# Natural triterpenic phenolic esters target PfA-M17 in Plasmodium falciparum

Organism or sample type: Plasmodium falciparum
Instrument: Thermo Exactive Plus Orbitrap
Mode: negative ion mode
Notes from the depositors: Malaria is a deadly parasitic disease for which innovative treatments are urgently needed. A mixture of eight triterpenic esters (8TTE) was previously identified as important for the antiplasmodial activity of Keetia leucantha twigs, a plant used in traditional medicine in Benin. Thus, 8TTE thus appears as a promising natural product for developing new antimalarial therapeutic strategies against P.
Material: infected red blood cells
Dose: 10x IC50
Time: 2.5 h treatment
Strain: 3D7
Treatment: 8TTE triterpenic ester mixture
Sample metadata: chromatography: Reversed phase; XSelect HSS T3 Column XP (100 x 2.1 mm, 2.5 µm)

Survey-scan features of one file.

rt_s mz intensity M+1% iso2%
1086 483.306 6.8e5 32 -
1086 585.410 6.3e5 31 -
1086 331.172 6.3e5 - -
1086 522.353 5.6e5 29 -
1086 580.431 5.3e5 30 -
1086 480.343 7.7e5 33 -
1086 465.295 6.6e5 28 -
1087 424.090 1.2e6 17 -
1087 474.325 7.3e5 - -
1087 497.322 6.1e5 22 -
1088 287.196 1.5e6 17 -
1088 308.147 1.3e6 18 -
1088 262.121 8.4e5 - -
1088 454.326 7.1e5 - -
1088 413.353 5.1e5 - -
1088 472.290 5.0e5 - -
1088 467.311 4.0e6 28 -
1088 475.277 3.4e6 27 4
1088 300.181 2.2e6 17 -
1088 540.364 1.6e6 32 -
1088 556.358 5.7e5 36 -
1089 511.410 3.5e6 36 5
1089 473.322 2.9e6 - -
1089 434.301 2.4e6 22 -
1089 523.337 2.2e6 32 6
1089 499.301 1.8e6 29 -
1089 261.170 6.8e5 - -
1089 527.388 4.1e5 - -
1089 471.306 2.9e6 26 5
1089 484.338 1.7e6 28 -
1089 443.312 1.6e6 23 -
1089 310.165 1.1e6 16 -
1089 570.528 8.5e5 18 -
1089 524.369 5.8e5 - -
1089 538.348 4.5e5 31 -
1090 529.348 3.5e6 31 7
1090 332.169 1.5e6 - -
1090 256.227 7.4e5 18 -
1090 400.233 6.1e5 21 -
1090 553.348 4.8e5 30 -
1090 441.296 4.5e5 28 -
1090 317.207 2.7e6 17 -
1090 470.322 1.2e6 - -
1090 284.252 8.0e5 - -
1090 362.218 6.1e5 - -
1090 381.275 4.8e5 - -
1091 346.186 4.7e5 - -
1091 285.258 4.2e5 - -
1091 282.243 1.1e6 19 -
1092 509.431 5.0e5 27 -
1093 495.343 1.6e6 - -
1093 274.165 1.1e6 15 -
1093 303.192 9.3e5 - -
1093 385.306 8.8e5 23 -
1093 284.186 2.5e6 16 -
1093 255.171 1.7e6 14 -
1093 397.306 1.5e6 22 -
1093 527.441 8.9e5 27 -
1094 555.327 9.1e5 34 -
1094 538.385 5.0e5 32 -
1094 302.232 4.6e5 - -
1094 593.379 1.2e6 32 -
1094 499.447 1.1e6 32 -
1094 539.369 5.9e5 - -
1095 441.332 3.1e6 26 -
1095 483.343 1.8e6 26 -
1095 455.348 1.8e6 29 -
1095 481.327 1.2e6 31 -
1095 487.338 7.0e5 26 -
1095 525.426 6.3e5 32 -
1095 529.421 5.8e5 31 -
1095 537.353 5.8e5 25 -
1095 540.400 4.1e5 - -
1096 304.175 3.5e6 16 4
1096 482.359 5.4e5 42 -
1097 451.317 2.6e6 27 -
1097 453.442 1.2e6 32 -
1097 356.280 6.0e5 - -
1097 326.196 1.6e6 - -
1097 301.212 1.4e6 17 -
1097 286.238 1.3e6 21 -
1097 468.343 1.2e6 27 -
1097 328.285 1.1e6 21 -
1097 497.358 1.0e6 27 -
1097 412.269 9.7e5 23 -
1097 468.180 6.5e5 - -
1097 482.322 6.3e5 - -
1097 481.400 4.5e5 - -
1097 292.118 4.2e5 - -
1098 352.248 4.7e6 22 -
1098 421.306 2.1e6 22 -
1098 284.150 1.2e6 16 -
1098 425.338 8.8e5 33 -
1098 279.207 8.6e5 - -
1098 283.154 8.2e5 - -
1098 493.364 7.8e5 31 -
1098 340.248 7.0e5 - -
1098 354.264 6.8e5 23 -
1098 267.123 5.6e5 - -
1098 512.369 5.2e5 - -
1098 479.384 5.0e5 - -
1098 313.176 4.4e5 - -
1098 338.233 4.2e5 - -
1098 355.296 4.1e5 - -
1098 475.353 4.3e6 32 5
1098 401.337 1.5e6 23 -
1098 506.358 1.3e6 32 -
1098 260.150 1.2e6 - -
1098 481.363 1.1e6 33 -
1098 285.181 8.4e5 - -
1098 383.254 5.3e5 - -
1098 423.322 4.4e5 - -
1099 468.307 3.2e6 24 -
1099 526.421 7.0e5 33 -
1099 277.131 4.7e5 - -
1099 342.300 4.6e5 - -
1099 536.369 1.2e6 34 -
1099 452.312 1.1e6 27 -
1099 327.264 8.9e5 19 -
1099 293.186 6.5e5 - -
1100 411.322 6.0e5 24 -
1100 326.213 4.3e5 - -
1100 251.176 2.3e6 15 -
1100 368.316 8.3e5 24 -
1100 493.327 6.1e5 - -
1101 437.301 4.0e6 27 3
1101 438.285 1.6e6 29 -
1101 365.243 8.5e5 22 -
1102 468.116 8.7e5 54 -
1102 474.306 4.1e5 - -
1102 373.233 8.9e5 20 -
1102 440.301 5.7e5 27 -
1102 261.196 4.2e5 - -
1103 311.197 1.9e6 - -
1103 454.280 1.3e6 24 -
1103 296.222 1.2e6 18 -
1103 509.322 7.4e5 28 -
1103 456.296 1.4e6 25 -
1103 937.238 9.2e5 53 14
1103 526.337 8.3e5 26 -
1103 556.358 4.6e5 34 -
1103 459.295 4.3e5 - -
1104 481.327 1.1e6 35 -
1104 332.222 4.2e5 - -
1104 458.311 4.1e5 - -
1104 528.353 3.5e6 25 -
1104 523.337 2.1e6 29 -
1104 266.139 1.9e6 15 -
1104 595.395 1.1e6 34 -
1104 612.421 5.0e5 35 -
1105 525.353 4.5e6 31 4
1105 457.400 9.2e5 30 -
1105 384.274 4.2e5 - -
1106 527.369 1.3e6 29 -
1106 541.384 1.2e6 25 -
1106 334.178 9.7e5 18 32
1106 268.191 4.7e6 16 -
1106 428.312 1.4e6 - -
1106 368.243 8.7e5 22 -
1106 598.442 7.3e5 37 -
1106 553.384 6.4e5 31 -
1107 314.196 4.2e6 19 -
1107 708.551 4.5e5 45 -
1107 469.363 8.7e5 - -
1108 469.327 2.9e6 25 -
1108 344.243 2.0e6 18 -
1108 369.311 1.5e6 23 -
1108 337.285 5.9e5 - -
1108 335.210 4.4e5 - -
1108 298.274 4.3e6 19 -
1108 485.358 7.5e5 27 -
1108 453.332 7.2e5 27 -
1108 542.416 5.6e5 26 -
1108 250.180 5.4e5 - -
1108 401.301 4.9e5 - -
1108 360.292 4.9e5 - -
1109 471.343 1.4e6 26 -
1109 557.379 8.7e5 33 -
1109 345.275 7.9e5 - -
1109 304.192 7.9e5 - -
1109 601.405 5.6e5 27 -
1109 318.191 4.2e5 - -
1109 545.379 1.2e6 27 -
1109 294.243 6.9e5 20 -
1109 501.354 4.6e5 - -
1110 485.322 7.1e5 30 -
1110 526.421 6.3e5 32 -
1111 356.207 3.9e6 20 -
1111 283.238 6.3e5 - -
1111 319.215 5.3e5 - -
1111 525.389 3.7e6 29 -
1111 285.181 7.6e5 - -
1111 551.369 7.2e5 - -
1111 297.170 4.8e5 - -
1112 581.416 1.6e6 31 -
1112 345.238 9.1e5 - -
1112 510.343 4.6e5 - -
1112 493.364 6.2e5 25 -
1112 512.369 4.1e5 - -
1113 573.406 4.1e6 37 7
